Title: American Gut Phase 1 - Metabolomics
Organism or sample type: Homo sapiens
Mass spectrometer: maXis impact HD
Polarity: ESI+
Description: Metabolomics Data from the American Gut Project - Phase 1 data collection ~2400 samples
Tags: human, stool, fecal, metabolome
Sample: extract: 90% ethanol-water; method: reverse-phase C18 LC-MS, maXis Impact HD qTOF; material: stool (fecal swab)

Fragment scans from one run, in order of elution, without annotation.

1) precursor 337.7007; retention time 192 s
89.058 (999) 133.086 (669) 210.116 (540) 315.154 (488) 207.053 (474) 188.100 (456) 144.074 (446) 166.095 (439) 177.114 (422) 233.066 (316) 218.097 (304) 277.091 (279) 329.188 (266) 315.660 (264) 251.076 (254) 232.131 (249) 293.145 (242) 329.685 (230) 262.125 (207) 181.040 (197) 254.142 (168) 87.040 (150) 196.085 (141) 259.084 (138) 163.026 (133) 161.065 (126) 324.928 (126) 134.084 (123)

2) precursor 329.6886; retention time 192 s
89.059 (999) 166.090 (636) 133.084 (541) 144.076 (451) 188.106 (346) 210.115 (225) 177.113 (208) 207.104 (71) 221.140 (68) 119.047 (51) 145.077 (42) 161.110 (38) 280.109 (38) 329.686 (38) 107.073 (37) 311.129 (36) 318.700 (36) 178.111 (34) 87.045 (33) 86.093 (32) 100.020 (32) 232.128 (32) 254.142 (32) 307.676 (32) 203.074 (30) 313.144 (30) 124.081 (28) 109.046 (27)

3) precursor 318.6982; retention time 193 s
89.059 (999) 133.085 (771) 177.112 (302) 80.053 (250) 155.099 (213) 102.067 (213) 124.080 (184) 199.125 (65) 221.141 (59) 146.092 (44) 90.063 (39) 241.098 (38) 175.095 (37) 111.071 (37) 120.078 (37) 107.069 (35) 134.089 (35) 87.043 (35) 159.094 (34) 164.101 (34) 225.064 (33) 309.191 (32) 168.109 (27) 161.113 (26) 223.080 (22) 283.181 (22) 283.101 (22) 89.102 (21)

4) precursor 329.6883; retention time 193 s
89.058 (999) 144.075 (653) 188.105 (580) 166.089 (465) 210.114 (362) 133.081 (306) 177.109 (239) 207.098 (175) 119.049 (172) 311.094 (145) 131.070 (142) 193.073 (140) 121.064 (110) 110.051 (105) 309.181 (105) 115.079 (99) 194.909 (89) 107.066 (86) 276.124 (86) 134.089 (83) 221.132 (83) 116.067 (78) 130.082 (78) 293.084 (75) 166.063 (72) 232.108 (72) 313.205 (72) 146.993 (70)

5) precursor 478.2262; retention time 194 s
478.225 (999) 382.186 (415) 236.073 (304) 442.206 (297) 262.093 (259) 190.069 (248) 286.087 (200) 370.186 (189) 460.220 (161) 216.079 (154) 383.185 (154) 310.164 (141) 476.226 (123) 288.081 (113) 393.207 (113) 263.101 (104) 352.178 (104) 210.059 (102) 340.141 (102) 476.191 (98) 164.047 (91) 261.127 (89) 183.113 (75) 83.086 (68) 381.183 (68) 475.286 (68) 233.152 (66) 366.147 (66)

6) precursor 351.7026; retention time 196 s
89.059 (999) 133.084 (744) 166.089 (711) 144.077 (677) 188.100 (400) 177.111 (370) 221.138 (127) 232.132 (118) 283.173 (112) 90.062 (103) 178.113 (103) 176.097 (80) 167.096 (74) 134.087 (69) 210.115 (67) 217.109 (59) 330.187 (57) 145.049 (54) 120.083 (53) 121.026 (49) 305.145 (46) 293.067 (43) 102.064 (41) 253.174 (41) 251.093 (40)

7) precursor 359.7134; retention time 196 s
89.059 (999) 133.085 (815) 351.203 (808) 188.102 (714) 166.089 (636) 210.115 (412) 144.077 (404) 177.109 (259) 277.093 (204) 351.701 (173) 232.126 (154) 233.070 (122) 251.078 (121) 337.168 (120) 134.090 (96) 329.185 (89) 207.053 (83) 175.094 (80) 90.063 (79) 341.211 (75) 196.087 (72) 178.117 (64) 328.166 (62) 131.067 (59) 240.113 (58) 124.082 (56) 340.707 (56) 239.146 (53)

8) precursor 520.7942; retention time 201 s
512.285 (999) 512.784 (456) 133.087 (412) 349.180 (246) 177.107 (218) 481.259 (191) 261.129 (188) 502.282 (153) 89.056 (150) 513.284 (145) 503.248 (139) 503.307 (139) 183.063 (136) 155.073 (134) 217.102 (123) 327.171 (123) 350.183 (123) 498.786 (115) 519.235 (106) 514.323 (104) 171.063 (101) 325.137 (101) 155.102 (98) 352.955 (98) 509.808 (98) 512.112 (98) 152.058 (96) 447.940 (96)

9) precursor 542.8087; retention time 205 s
534.297 (999) 89.059 (619) 305.157 (390) 534.802 (297) 523.312 (224) 535.299 (216) 133.084 (206) 221.139 (194) 239.151 (191) 294.178 (184) 349.183 (174) 177.106 (169) 99.043 (141) 269.137 (136) 199.097 (133) 321.131 (126) 90.060 (121) 199.122 (121) 390.190 (118) 150.108 (116) 225.207 (116) 541.147 (116) 145.018 (113) 287.153 (113) 398.305 (113) 415.251 (111) 373.167 (108) 525.287 (106)

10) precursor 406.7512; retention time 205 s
133.085 (999) 89.058 (906) 177.111 (667) 155.099 (352) 102.067 (190) 199.125 (189) 221.138 (170) 80.053 (156) 124.079 (152) 146.094 (118) 178.114 (72) 243.154 (64) 90.061 (57) 168.105 (52) 134.087 (48) 222.140 (40) 265.164 (38) 239.147 (33) 107.070 (32) 309.190 (32) 283.176 (31) 164.103 (29) 219.129 (29) 103.073 (26) 131.067 (25) 175.098 (24) 195.121 (24) 405.242 (22)

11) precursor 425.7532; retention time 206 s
89.059 (999) 417.238 (618) 133.085 (582) 166.090 (508) 210.115 (481) 188.103 (471) 177.112 (423) 232.129 (329) 417.741 (304) 144.076 (279) 406.250 (175) 254.143 (160) 418.248 (148) 406.750 (126) 276.158 (107) 414.767 (97) 155.100 (92) 221.139 (91) 178.114 (87) 265.162 (87) 90.063 (69) 261.131 (65) 199.125 (63) 243.153 (57) 395.229 (57) 418.749 (56) 283.177 (55) 384.736 (52)

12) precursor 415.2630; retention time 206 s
89.058 (999) 133.085 (633) 177.112 (539) 144.077 (302) 166.088 (208) 221.140 (208) 199.124 (187) 413.205 (157) 413.714 (136) 124.081 (125) 406.249 (125) 188.104 (116) 175.098 (109) 155.102 (106) 210.115 (103) 406.756 (100) 243.151 (95) 283.174 (83) 164.101 (75) 265.166 (75) 122.064 (74) 102.066 (62) 178.112 (62) 90.064 (59) 239.142 (57) 301.120 (52) 398.180 (47) 222.142 (47)

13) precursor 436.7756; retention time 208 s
89.058 (999) 133.084 (904) 177.111 (532) 435.218 (331) 221.139 (321) 199.127 (211) 428.265 (154) 166.088 (149) 188.105 (142) 102.066 (135) 243.150 (130) 155.099 (127) 144.077 (124) 80.053 (108) 210.115 (85) 265.165 (85) 232.129 (84) 87.041 (74) 222.144 (68) 395.230 (54) 146.092 (51) 134.088 (49) 175.093 (46) 219.120 (45) 428.767 (45) 178.110 (42) 107.068 (37) 353.223 (36)

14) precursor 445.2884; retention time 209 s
89.059 (999) 133.085 (902) 428.263 (577) 439.254 (547) 166.089 (515) 177.112 (437) 232.127 (426) 144.076 (405) 188.103 (293) 439.757 (292) 210.115 (248) 436.778 (191) 221.140 (181) 103.037 (176) 199.124 (154) 437.271 (139) 254.145 (137) 443.235 (120) 243.149 (119) 353.223 (118) 265.164 (97) 155.099 (88) 200.125 (84) 309.195 (83) 406.263 (74) 124.082 (63) 287.178 (58) 284.145 (57)

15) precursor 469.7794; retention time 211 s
133.085 (999) 89.058 (995) 177.111 (453) 461.265 (424) 166.088 (390) 254.142 (342) 210.117 (312) 450.274 (292) 144.076 (288) 127.110 (277) 461.767 (239) 188.105 (222) 232.127 (221) 458.789 (213) 221.138 (177) 462.271 (141) 90.063 (134) 398.270 (122) 155.097 (120) 157.096 (112) 134.088 (110) 243.150 (106) 199.126 (105) 117.091 (103) 146.093 (95) 233.071 (90) 276.157 (83) 324.198 (83)

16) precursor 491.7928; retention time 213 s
133.085 (999) 89.058 (824) 483.281 (736) 177.110 (599) 188.102 (418) 144.077 (358) 221.139 (353) 483.779 (342) 166.089 (320) 254.143 (248) 232.130 (221) 480.802 (218) 210.115 (199) 472.292 (155) 461.258 (116) 298.167 (105) 199.125 (101) 131.069 (96) 134.089 (93) 331.169 (90) 489.265 (80) 276.156 (80) 490.256 (78) 243.150 (77) 481.312 (77) 417.743 (76) 189.039 (74) 155.099 (73)

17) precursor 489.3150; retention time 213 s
89.058 (999) 133.085 (865) 177.112 (540) 483.281 (282) 480.798 (269) 472.290 (265) 166.091 (246) 221.138 (242) 188.105 (199) 210.117 (195) 254.143 (187) 232.133 (164) 144.075 (137) 243.156 (121) 470.254 (115) 199.126 (96) 237.125 (94) 124.081 (88) 295.689 (85) 298.171 (85) 483.782 (81) 276.157 (75) 487.263 (75) 131.071 (71) 461.271 (69) 207.056 (69) 121.062 (67) 277.164 (66)

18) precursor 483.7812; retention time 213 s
89.059 (999) 133.085 (835) 177.111 (406) 166.090 (361) 188.102 (297) 221.139 (243) 232.129 (215) 144.077 (151) 210.116 (121) 199.126 (102) 87.042 (100) 265.163 (86) 124.083 (80) 102.067 (73) 90.063 (71) 481.265 (69) 243.150 (59) 283.174 (59) 155.098 (56) 134.088 (54) 397.235 (51) 131.069 (49) 178.113 (47) 254.141 (45) 197.112 (37) 168.101 (35) 219.120 (34) 117.091 (32)

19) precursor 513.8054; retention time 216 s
133.085 (999) 89.059 (736) 505.294 (711) 177.112 (443) 188.103 (402) 505.796 (356) 513.805 (330) 210.118 (266) 232.130 (230) 254.144 (176) 503.326 (159) 166.090 (154) 221.142 (148) 494.802 (133) 502.813 (130) 276.152 (106) 144.074 (103) 506.302 (103) 494.302 (101) 134.088 (89) 298.167 (71) 243.149 (59) 511.174 (57) 131.068 (55) 511.317 (55) 483.280 (54) 175.094 (53) 327.203 (53)

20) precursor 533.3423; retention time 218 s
133.085 (999) 89.058 (893) 177.112 (582) 527.305 (552) 527.807 (378) 524.830 (372) 221.137 (370) 193.048 (310) 525.334 (294) 232.131 (274) 166.092 (237) 188.104 (196) 533.339 (192) 516.320 (191) 254.142 (180) 144.078 (165) 265.167 (147) 178.117 (144) 210.114 (139) 243.148 (133) 531.258 (127) 528.310 (107) 199.127 (103) 525.840 (91) 317.707 (84) 276.156 (81) 531.788 (73) 283.170 (71)

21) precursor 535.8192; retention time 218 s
133.085 (999) 89.058 (639) 177.111 (582) 527.305 (499) 193.049 (292) 527.807 (280) 535.811 (241) 221.140 (218) 525.331 (197) 254.145 (170) 524.825 (151) 144.077 (147) 188.103 (147) 276.155 (141) 155.098 (127) 519.249 (125) 528.308 (125) 166.091 (123) 124.081 (102) 516.819 (101) 237.067 (95) 149.022 (93) 232.132 (93) 516.313 (91) 103.036 (78) 265.164 (78) 134.088 (77) 243.150 (76)

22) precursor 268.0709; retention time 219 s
105.033 (999) 268.068 (470) 226.135 (111) 163.085 (89) 249.105 (76) 209.918 (74) 150.128 (67) 219.161 (65) 77.004 (61) 95.041 (52) 213.112 (52) 245.063 (50) 206.003 (48) 220.095 (43) 171.116 (41) 102.053 (37)

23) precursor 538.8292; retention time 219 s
133.085 (999) 89.059 (803) 177.112 (660) 221.138 (362) 155.098 (261) 199.124 (201) 102.067 (173) 265.166 (130) 124.081 (121) 243.150 (107) 193.050 (89) 178.114 (87) 80.053 (85) 134.089 (82) 87.042 (76) 146.093 (65) 175.096 (54) 117.089 (44) 168.105 (38) 527.312 (34) 91.076 (32) 528.317 (31) 222.138 (29) 327.200 (29) 535.787 (29) 232.129 (28) 283.179 (28) 536.310 (28)

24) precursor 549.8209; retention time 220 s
89.059 (999) 133.085 (839) 177.112 (633) 188.102 (231) 166.089 (213) 210.115 (200) 232.130 (198) 221.137 (170) 199.127 (166) 144.077 (165) 87.042 (159) 254.142 (145) 243.156 (119) 265.167 (114) 134.090 (96) 80.054 (76) 276.155 (73) 538.830 (62) 90.062 (61) 175.100 (59) 309.190 (59) 298.162 (57) 546.848 (50) 131.070 (48) 155.098 (45) 494.299 (44) 124.081 (41) 353.225 (37)

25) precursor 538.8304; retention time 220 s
133.085 (999) 89.059 (773) 177.111 (516) 221.140 (348) 155.098 (305) 199.124 (277) 243.150 (231) 146.093 (156) 124.082 (150) 102.067 (118) 265.162 (86) 87.042 (82) 186.119 (74) 532.317 (72) 80.054 (62) 527.305 (60) 134.090 (58) 164.106 (48) 309.200 (45) 90.062 (43) 375.267 (43) 113.060 (39) 266.169 (35) 537.320 (35) 175.087 (35) 536.813 (35) 534.295 (33) 261.146 (31)

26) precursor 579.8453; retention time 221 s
579.844 (999) 571.333 (762) 133.085 (710) 89.058 (574) 177.111 (527) 571.832 (435) 569.355 (389) 568.855 (350) 577.870 (279) 577.370 (258) 221.138 (248) 232.129 (238) 254.141 (235) 572.333 (190) 210.116 (188) 188.104 (162) 144.076 (156) 563.270 (155) 193.050 (150) 166.090 (145) 569.857 (136) 298.168 (100) 276.154 (84) 265.162 (83) 243.151 (81) 134.088 (80) 178.116 (68) 527.308 (62)

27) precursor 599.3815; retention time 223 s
89.059 (999) 593.351 (669) 133.085 (654) 590.868 (468) 177.111 (414) 591.376 (404) 599.380 (389) 232.129 (261) 593.845 (243) 221.139 (181) 144.074 (177) 210.116 (175) 188.102 (162) 254.144 (154) 591.864 (134) 597.314 (124) 582.347 (108) 265.164 (107) 166.086 (103) 87.042 (99) 594.344 (98) 276.156 (97) 251.079 (89) 597.795 (88) 243.150 (84) 80.053 (81) 571.330 (65) 298.173 (63)

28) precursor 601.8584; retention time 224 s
601.859 (999) 133.085 (661) 89.058 (570) 593.346 (535) 177.111 (311) 593.846 (296) 254.143 (234) 144.076 (234) 166.088 (220) 591.375 (208) 590.869 (202) 599.885 (197) 599.378 (192) 210.114 (164) 276.158 (152) 232.128 (122) 221.139 (119) 594.357 (113) 599.229 (112) 134.090 (107) 87.043 (82) 265.164 (79) 243.150 (78) 117.089 (75) 591.872 (69) 124.079 (64) 178.117 (64) 571.831 (64)

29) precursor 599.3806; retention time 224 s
133.085 (999) 590.868 (601) 593.344 (584) 89.058 (565) 177.112 (451) 599.379 (254) 593.849 (250) 144.078 (212) 254.143 (194) 166.091 (191) 591.373 (191) 124.081 (133) 221.136 (122) 188.102 (114) 597.300 (108) 175.097 (106) 276.154 (104) 265.166 (100) 147.064 (93) 117.093 (89) 243.153 (83) 210.114 (81) 102.065 (77) 596.319 (75) 591.869 (73) 134.090 (72) 298.170 (71) 178.118 (67)

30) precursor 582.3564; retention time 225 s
133.085 (999) 89.058 (737) 177.111 (551) 221.140 (388) 199.126 (228) 265.165 (190) 155.098 (178) 243.152 (140) 87.041 (130) 178.113 (126) 579.850 (87) 130.088 (80) 571.340 (77) 247.103 (72) 371.224 (71) 102.066 (70) 558.011 (66) 245.134 (62) 124.079 (61) 287.178 (60) 529.329 (58) 559.947 (52) 571.831 (51) 580.306 (48) 117.092 (47) 229.156 (47) 250.131 (46) 287.689 (42)

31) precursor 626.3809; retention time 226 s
623.032 (999) 133.085 (596) 177.112 (455) 89.059 (432) 624.034 (292) 623.872 (227) 199.124 (200) 221.137 (190) 243.152 (189) 624.371 (134) 265.164 (110) 155.099 (105) 624.873 (87) 615.357 (86) 541.012 (58) 193.048 (55) 124.081 (52) 87.042 (51) 80.054 (50) 623.339 (42) 622.028 (42) 615.861 (39) 117.087 (38) 134.087 (36) 287.947 (35) 178.116 (34) 394.966 (33) 247.932 (33)

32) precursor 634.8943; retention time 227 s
133.085 (999) 89.058 (605) 177.111 (512) 633.344 (370) 634.899 (194) 221.139 (190) 144.077 (183) 243.151 (181) 232.131 (155) 210.117 (128) 87.043 (114) 155.097 (105) 199.128 (104) 188.102 (103) 131.068 (97) 166.091 (96) 254.140 (96) 175.094 (76) 252.169 (70) 626.380 (66) 107.071 (65) 296.195 (62) 134.086 (61) 631.362 (61) 265.166 (60) 90.064 (55) 353.213 (51) 397.243 (47)

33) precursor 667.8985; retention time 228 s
667.901 (999) 665.421 (507) 133.084 (450) 89.058 (433) 177.111 (371) 193.047 (337) 659.386 (337) 665.928 (329) 659.884 (278) 656.909 (252) 657.417 (220) 237.074 (211) 144.076 (145) 221.144 (141) 232.132 (109) 657.918 (104) 660.388 (91) 651.327 (90) 210.116 (79) 309.186 (74) 102.067 (66) 166.093 (66) 648.904 (65) 252.166 (61) 657.368 (61) 199.091 (59) 658.428 (53) 660.893 (53)

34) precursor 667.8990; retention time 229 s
667.896 (999) 133.084 (732) 89.058 (695) 177.110 (443) 665.420 (416) 665.923 (316) 659.383 (225) 656.906 (175) 659.888 (146) 193.052 (142) 243.155 (111) 221.141 (91) 254.142 (90) 178.116 (84) 166.091 (82) 651.329 (81) 134.087 (79) 87.041 (78) 144.078 (74) 657.414 (71) 117.090 (70) 199.125 (68) 295.688 (68) 339.712 (64) 265.160 (62) 658.416 (57) 124.080 (56) 237.081 (56)

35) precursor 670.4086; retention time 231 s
133.085 (999) 89.059 (896) 177.110 (494) 221.139 (245) 659.891 (145) 667.894 (136) 175.096 (135) 199.121 (134) 265.166 (122) 134.088 (119) 243.155 (119) 87.042 (118) 102.067 (112) 80.053 (99) 309.189 (96) 668.393 (96) 124.081 (81) 668.348 (80) 155.098 (75) 254.145 (71) 664.401 (64) 117.090 (60) 219.125 (57) 99.078 (52) 668.893 (51) 529.323 (50) 602.025 (45) 131.070 (44)

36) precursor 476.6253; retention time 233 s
133.085 (999) 89.059 (793) 177.112 (691) 155.099 (373) 102.066 (360) 124.080 (309) 146.094 (216) 80.053 (195) 199.125 (160) 87.042 (115) 221.137 (105) 164.103 (93) 331.080 (73) 459.201 (73) 168.107 (71) 111.072 (67) 166.090 (61) 220.974 (57) 265.166 (54) 134.087 (53) 188.103 (48) 190.121 (46) 107.069 (41) 178.117 (40) 210.118 (40) 175.095 (36) 243.157 (36) 90.060 (35)

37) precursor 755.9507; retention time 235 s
755.951 (999) 753.478 (492) 133.085 (418) 753.972 (374) 89.058 (352) 744.966 (212) 745.464 (211) 747.442 (171) 177.112 (167) 155.096 (127) 144.076 (102) 221.139 (95) 265.163 (82) 309.204 (82) 188.105 (76) 747.930 (75) 87.041 (72) 131.071 (70) 748.442 (65) 657.365 (62) 113.059 (61) 90.062 (57) 210.115 (56) 639.341 (55) 651.847 (50) 102.067 (49) 347.172 (49) 391.189 (48)

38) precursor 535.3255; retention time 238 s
133.085 (999) 177.112 (826) 89.059 (818) 155.098 (357) 221.138 (340) 124.079 (261) 102.066 (191) 199.125 (182) 146.093 (152) 80.053 (134) 243.152 (125) 87.042 (95) 166.089 (88) 265.163 (86) 131.070 (75) 175.096 (72) 144.077 (71) 134.088 (67) 117.090 (62) 188.104 (60) 168.107 (60) 111.074 (53) 190.122 (50) 164.106 (49) 90.062 (43) 178.118 (37) 309.192 (36) 210.116 (33)

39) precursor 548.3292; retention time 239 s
89.059 (999) 133.085 (952) 177.111 (677) 155.099 (418) 221.138 (297) 102.067 (288) 124.080 (250) 199.126 (201) 146.094 (187) 80.054 (162) 243.151 (126) 87.041 (113) 188.100 (100) 117.088 (87) 168.108 (82) 546.355 (80) 134.089 (77) 265.166 (72) 190.119 (69) 178.112 (60) 131.071 (50) 111.073 (48) 210.114 (48) 254.140 (45) 175.098 (43) 232.130 (42) 166.089 (41) 113.058 (40)

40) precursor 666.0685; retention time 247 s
133.085 (999) 89.058 (885) 177.111 (641) 221.139 (450) 243.152 (271) 87.043 (198) 232.128 (188) 80.054 (176) 210.115 (162) 155.098 (160) 117.089 (150) 102.067 (143) 124.080 (131) 144.078 (125) 199.126 (120) 265.161 (112) 353.206 (109) 166.092 (108) 146.094 (99) 188.104 (90) 178.116 (86) 327.204 (69) 190.118 (64) 254.146 (60) 397.240 (59) 272.824 (55) 666.072 (55) 663.051 (50)

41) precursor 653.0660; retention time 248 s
133.085 (999) 89.059 (973) 177.112 (798) 221.138 (472) 155.100 (364) 102.066 (280) 243.150 (252) 124.081 (251) 199.125 (204) 87.042 (189) 146.093 (157) 265.164 (136) 117.092 (128) 175.096 (120) 309.190 (110) 287.178 (102) 134.092 (100) 168.105 (99) 188.104 (92) 113.059 (74) 239.150 (70) 178.115 (65) 419.221 (61) 179.127 (54) 234.150 (51) 353.219 (51) 131.069 (47) 650.183 (46)

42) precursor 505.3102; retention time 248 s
133.085 (999) 89.058 (892) 177.112 (551) 221.139 (346) 102.066 (232) 144.077 (206) 124.079 (204) 146.093 (203) 80.053 (200) 199.125 (161) 155.099 (158) 134.090 (125) 168.106 (125) 87.042 (123) 188.103 (119) 166.090 (106) 265.164 (100) 175.097 (71) 117.090 (66) 178.118 (62) 243.150 (60) 131.068 (54) 437.232 (54) 232.122 (52) 393.209 (52) 481.269 (52) 309.187 (50) 190.114 (46)

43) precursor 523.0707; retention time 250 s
133.085 (999) 89.059 (862) 177.111 (519) 124.080 (468) 80.054 (281) 155.099 (270) 102.067 (247) 87.042 (223) 146.093 (200) 221.139 (191) 199.125 (175) 168.107 (137) 134.089 (80) 144.077 (74) 175.097 (65) 190.117 (63) 111.071 (63) 265.164 (51) 142.091 (43) 243.152 (41) 327.213 (40) 117.090 (39) 232.130 (38) 212.134 (37) 131.069 (36) 188.106 (35) 520.378 (35) 178.114 (34)

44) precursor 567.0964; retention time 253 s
133.085 (999) 89.058 (914) 177.112 (736) 124.080 (402) 102.067 (300) 221.139 (279) 146.093 (276) 155.099 (271) 199.125 (210) 168.106 (167) 80.053 (163) 87.043 (143) 190.120 (96) 134.089 (91) 265.164 (91) 188.103 (90) 166.088 (73) 175.095 (59) 144.078 (56) 117.090 (56) 131.069 (56) 164.105 (55) 243.149 (53) 178.115 (45) 254.143 (41) 283.172 (41) 222.141 (38) 232.129 (38)

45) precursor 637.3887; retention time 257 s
133.085 (999) 89.059 (978) 177.112 (798) 221.139 (310) 102.067 (233) 155.099 (233) 146.094 (230) 124.080 (223) 166.091 (194) 199.126 (194) 87.045 (162) 243.153 (140) 188.103 (136) 80.053 (131) 265.164 (130) 210.115 (124) 144.076 (120) 190.119 (110) 254.141 (104) 232.132 (86) 134.087 (83) 168.107 (80) 178.116 (75) 117.090 (68) 309.187 (64) 131.069 (49) 212.131 (49) 175.095 (48)

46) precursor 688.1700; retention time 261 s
133.085 (999) 177.112 (824) 89.059 (794) 221.138 (450) 199.125 (331) 155.098 (294) 124.080 (288) 146.094 (233) 243.151 (233) 168.106 (190) 102.067 (181) 87.042 (179) 265.164 (160) 80.054 (117) 190.120 (116) 117.090 (95) 131.070 (79) 309.189 (69) 166.090 (66) 175.094 (59) 178.114 (54) 188.104 (48) 210.114 (47) 134.088 (47) 219.123 (47) 212.134 (44) 353.218 (43) 232.129 (43)

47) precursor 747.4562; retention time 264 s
133.085 (999) 89.059 (838) 177.111 (711) 221.137 (291) 124.080 (222) 243.150 (196) 146.093 (185) 102.066 (181) 199.124 (177) 87.042 (170) 188.104 (161) 155.099 (160) 80.053 (160) 265.164 (154) 117.090 (142) 168.106 (113) 144.076 (107) 134.089 (89) 131.069 (85) 254.143 (84) 166.090 (79) 178.116 (77) 210.116 (65) 232.128 (58) 190.119 (58) 113.058 (55) 309.191 (48) 175.096 (48)

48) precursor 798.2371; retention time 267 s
133.085 (999) 89.059 (725) 177.111 (639) 221.139 (339) 265.164 (222) 124.080 (222) 243.153 (207) 87.043 (191) 199.125 (181) 117.090 (176) 155.099 (143) 146.093 (136) 168.107 (116) 102.067 (99) 175.096 (97) 190.119 (86) 80.053 (85) 309.190 (77) 144.077 (70) 353.216 (64) 212.133 (61) 134.089 (58) 161.115 (50) 222.144 (43) 166.090 (42) 283.173 (42) 397.238 (37) 159.102 (37)

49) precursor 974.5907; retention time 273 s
133.085 (999) 89.059 (691) 177.112 (667) 221.138 (303) 972.085 (213) 265.165 (196) 973.077 (193) 971.835 (183) 243.150 (180) 117.090 (176) 87.042 (155) 972.336 (151) 972.832 (147) 199.126 (135) 146.093 (120) 124.081 (116) 971.588 (116) 190.120 (111) 168.106 (105) 309.191 (96) 131.069 (94) 970.848 (89) 972.584 (79) 353.212 (77) 175.096 (73) 287.178 (69) 155.098 (66) 970.590 (66)

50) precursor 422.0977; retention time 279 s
422.103 (999) 286.025 (940) 288.020 (299) 258.030 (290) 287.034 (165) 260.030 (152) 318.048 (138) 230.038 (136) 320.042 (136) 259.036 (131) 365.137 (86) 343.065 (84) 348.097 (84) 420.224 (79) 147.116 (75) 346.082 (72) 307.152 (70) 177.110 (68) 228.014 (66) 388.254 (66) 392.052 (63) 376.088 (61) 89.058 (59) 146.092 (59) 231.137 (59) 232.010 (59) 161.134 (57) 153.126 (54)

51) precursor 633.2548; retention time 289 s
633.258 (999) 89.058 (436) 133.085 (431) 299.137 (385) 177.112 (257) 221.141 (249) 102.068 (183) 124.080 (156) 146.092 (105) 166.090 (105) 255.111 (103) 188.103 (102) 239.114 (96) 300.139 (93) 168.105 (90) 175.095 (89) 301.123 (80) 87.045 (78) 232.126 (76) 80.053 (75) 131.069 (74) 155.098 (73) 427.149 (72) 429.165 (72) 286.133 (70) 190.117 (66) 283.110 (63) 287.135 (60)
